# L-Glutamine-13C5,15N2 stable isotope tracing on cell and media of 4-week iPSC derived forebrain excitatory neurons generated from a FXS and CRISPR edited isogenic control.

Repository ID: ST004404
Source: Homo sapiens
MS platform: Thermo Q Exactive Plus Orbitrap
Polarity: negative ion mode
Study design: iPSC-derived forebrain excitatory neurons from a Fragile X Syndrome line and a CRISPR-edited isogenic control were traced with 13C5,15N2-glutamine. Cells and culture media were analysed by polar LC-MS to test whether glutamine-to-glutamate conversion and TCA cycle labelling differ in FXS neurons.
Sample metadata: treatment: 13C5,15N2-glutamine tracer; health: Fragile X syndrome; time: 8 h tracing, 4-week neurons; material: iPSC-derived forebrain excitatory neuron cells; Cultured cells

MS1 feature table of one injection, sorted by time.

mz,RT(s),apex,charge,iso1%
213.089,41,1.6e5,-,-
183.067,41,1.1e5,-,-
136.051,44,5.0e5,-,-
94.003,44,1.5e5,-,-
130.086,55,7.8e5,-,-
91.029,57,8.5e5,-,-
239.105,68,1.2e5,-,-
130.086,69,7.8e5,-,-
107.024,69,6.0e5,-,-
158.046,69,2.0e5,-,-
94.003,69,1.9e5,-,-
117.019,69,1.7e5,-,-
148.062,69,1.2e5,-,-
76.987,69,1.1e5,-,-
100.998,69,1.0e5,-,-
225.089,75,1.9e5,-,-
228.089,75,1.7e5,-,-
117.020,76,1.4e5,-,-
130.086,78,7.7e5,-,-
117.019,81,2.0e5,-,-
100.998,81,1.7e5,-,-
115.014,81,1.3e5,-,-
229.084,82,1.1e5,-,-
146.071,88,4.7e5,-,-
117.019,88,2.9e5,-,-
107.043,91,9.1e5,-,-
130.086,91,8.1e5,-,-
75.007,92,5.2e5,-,-
117.020,94,2.9e5,-,-
136.014,94,1.2e5,-,-
143.035,95,1.9e5,-,-
151.062,104,5.8e5,-,-
134.046,104,5.0e5,-,-
115.014,104,4.9e5,-,-
141.030,104,2.9e5,-,-
230.068,104,2.9e5,-,-
85.003,104,2.7e5,-,-
96.044,104,2.2e5,-,-
129.030,104,1.8e5,-,-
85.039,104,1.8e5,-,-
